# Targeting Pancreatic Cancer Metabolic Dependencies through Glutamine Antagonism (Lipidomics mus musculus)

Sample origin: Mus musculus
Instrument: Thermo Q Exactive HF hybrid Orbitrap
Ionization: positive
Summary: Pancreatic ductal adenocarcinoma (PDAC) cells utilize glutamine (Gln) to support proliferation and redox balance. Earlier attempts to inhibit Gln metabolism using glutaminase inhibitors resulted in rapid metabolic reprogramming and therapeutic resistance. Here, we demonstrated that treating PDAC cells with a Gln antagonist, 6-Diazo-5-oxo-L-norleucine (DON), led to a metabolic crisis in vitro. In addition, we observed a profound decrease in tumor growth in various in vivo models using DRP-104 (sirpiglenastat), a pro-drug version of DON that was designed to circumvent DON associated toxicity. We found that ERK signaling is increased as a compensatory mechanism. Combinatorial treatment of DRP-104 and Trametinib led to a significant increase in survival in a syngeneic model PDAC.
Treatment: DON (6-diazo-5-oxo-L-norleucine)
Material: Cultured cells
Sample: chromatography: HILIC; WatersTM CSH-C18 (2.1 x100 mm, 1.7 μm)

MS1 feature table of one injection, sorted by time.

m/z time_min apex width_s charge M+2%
496.4201 13.49 1.5e4 19 - -
830.6370 13.52 1.4e5 6 1 -
756.5294 13.52 1.3e5 7 1 -
1508.1249 13.52 1.1e5 7 - -
774.6111 13.52 8.9e4 4 - -
919.5001 13.52 7.3e4 6 1 -
1530.1061 13.52 7.2e4 4 - -
828.5052 13.52 7.2e4 6 - -
856.5034 13.52 6.3e4 6 - -
457.3493 13.52 4.3e4 49 - -
1437.1414 13.52 4.1e4 7 - -
816.5419 13.52 3.7e4 8 - -
810.5394 13.52 3.5e4 6 - -
718.2312 13.52 2.7e4 9 - -
556.5294 13.52 1.8e4 29 - -
480.3300 13.52 1.7e4 17 - -
389.2923 13.52 1.7e4 40 - -
450.3570 13.52 1.6e4 21 - -
759.2220 13.52 1.6e4 25 - -
476.3213 13.52 1.5e4 15 - -
816.5733 13.54 1.9e5 4 1 -
762.6003 13.54 6.8e4 8 - -
1194.8165 13.54 6.0e4 6 1 -
403.3048 13.54 5.2e4 94 - -
838.5559 13.54 4.3e4 8 - -
540.3163 13.54 3.7e4 40 - -
1552.0865 13.54 2.4e4 6 - -
462.2884 13.54 2.1e4 25 - -
581.3426 13.54 1.5e4 22 - -
654.3318 13.54 1.4e4 34 - -
802.6420 13.56 1.7e5 7 1 -
766.5387 13.56 1.6e5 9 1 -
875.5487 13.56 1.0e5 4 - -
806.5450 13.56 9.3e4 6 - -
704.5587 13.56 8.5e4 7 1 -
800.6266 13.56 3.0e4 6 - -
727.5460 13.56 3.0e4 9 - -
394.3005 13.56 2.4e4 63 - -
548.4667 13.56 1.9e4 37 - -
369.2378 13.56 1.7e4 26 - -
556.4415 13.56 1.5e4 35 - -
695.3578 13.56 1.3e4 14 - -
764.5558 13.59 7.4e4 10 1 -
851.5491 13.59 5.7e4 6 - -
701.5305 13.59 5.0e4 4 - -
717.5257 13.59 3.8e4 7 - -
572.3612 13.59 3.1e4 68 - -
783.5478 13.59 2.0e4 17 - -
414.2303 13.59 2.0e4 14 - -
463.1300 13.59 2.0e4 52 - -
1589.0873 13.59 1.9e4 10 - -
491.3837 13.59 1.7e4 38 - -
687.4500 13.59 1.5e4 16 - -
820.5218 13.62 1.1e5 5 - -
821.5257 13.62 1.1e5 7 - -
832.5608 13.62 9.9e4 7 1 -
564.4286 13.62 2.6e4 26 - -
385.2254 13.62 1.9e4 19 - -
734.5687 13.64 1.6e5 7 - -
711.5662 13.64 1.2e5 5 - -
901.5642 13.64 1.1e5 7 1 -
754.5737 13.64 5.4e4 4 - -
435.3674 13.64 4.6e4 51 - -
533.8840 13.64 3.7e4 30 - -
593.9417 13.64 3.3e4 12 - -
612.1634 13.64 2.7e4 29 1 -
628.1948 13.64 1.7e4 34 - -
742.5376 13.66 1.9e5 8 1 -
696.4932 13.66 1.6e5 5 1 -
878.6732 13.66 5.5e4 5 - -
764.5192 13.66 4.6e4 10 - -
806.6256 13.66 3.5e4 8 - -
844.6415 13.66 2.5e4 7 - -
504.3525 13.66 1.9e4 21 - -
888.5652 13.66 1.6e4 7 - -
540.1415 13.66 1.6e4 18 - -
798.5996 13.68 1.5e5 12 1 -
704.5222 13.68 1.2e5 5 1 -
853.4677 13.68 6.9e4 4 - -
741.0579 13.68 4.3e4 14 - -
372.0999 13.68 2.2e4 29 - -
468.3891 13.68 1.9e4 55 - -
627.2158 13.68 1.6e4 9 - -
447.0986 13.68 1.5e4 7 - -
520.4354 13.68 1.4e4 29 - -
590.4260 13.68 1.4e4 12 - -
806.5660 13.71 1.4e5 7 1 -
856.5817 13.71 1.3e5 5 - -
381.2969 13.71 5.0e4 12 - -
492.4036 13.71 4.8e4 50 1 -
661.5162 13.71 3.5e4 9 - -
458.4197 13.71 2.7e4 61 - -
683.4981 13.71 2.4e4 11 - -
373.0974 13.71 1.7e4 7 - -
399.2500 13.71 1.6e4 15 - -
512.4152 13.71 1.6e4 12 - -
436.3417 13.71 1.6e4 26 - -
464.3727 13.71 1.5e4 11 - -
794.5064 13.73 1.6e5 5 1 -
631.5655 13.73 1.6e5 7 1 -
